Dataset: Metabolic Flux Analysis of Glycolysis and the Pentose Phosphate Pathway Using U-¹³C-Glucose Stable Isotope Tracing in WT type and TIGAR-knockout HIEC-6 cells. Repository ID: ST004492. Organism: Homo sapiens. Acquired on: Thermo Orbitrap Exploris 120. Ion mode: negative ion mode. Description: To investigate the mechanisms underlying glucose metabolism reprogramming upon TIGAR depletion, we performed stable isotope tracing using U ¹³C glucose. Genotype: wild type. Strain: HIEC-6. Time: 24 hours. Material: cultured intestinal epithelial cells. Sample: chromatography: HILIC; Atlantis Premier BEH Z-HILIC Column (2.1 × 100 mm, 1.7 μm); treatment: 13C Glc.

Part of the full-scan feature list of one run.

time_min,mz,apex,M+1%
4.66,522.091,2.7e5,-
4.66,76.031,2.1e5,-
4.66,186.038,2.0e6,6
4.66,189.013,1.7e6,6
4.66,458.192,1.3e6,4
4.66,159.939,7.6e5,9
4.66,114.949,6.5e5,-
4.66,220.974,4.4e5,-
4.66,115.921,3.9e5,-
4.66,350.044,3.4e5,-
4.66,559.072,3.1e5,17
4.66,268.041,2.9e5,-
4.66,641.075,2.5e5,-
4.67,100.934,4.3e5,-
4.67,353.149,3.4e5,-
4.67,395.066,2.4e5,-
4.68,117.929,1.9e6,-
4.68,160.936,1.5e6,-
4.68,161.994,5.3e5,-
4.68,192.911,5.4e5,-
4.68,432.048,3.6e5,-
4.68,389.126,3.2e5,-
4.68,596.054,2.4e5,23
4.69,131.046,3.4e5,-
4.69,177.903,2.0e5,-
4.69,170.057,6.8e5,-
4.69,238.913,4.7e5,-
4.69,514.051,3.1e5,-
4.69,314.930,2.1e5,25
4.69,186.038,1.6e6,-
4.69,272.883,1.4e6,-
4.69,114.934,8.9e5,-
4.70,236.953,7.7e5,-
4.70,192.911,7.0e5,-
4.70,176.895,5.8e5,-
4.70,551.032,3.2e5,18
4.70,273.883,3.2e5,-
4.70,218.942,1.9e5,-
4.70,160.936,1.3e6,-
4.70,118.927,5.4e5,-
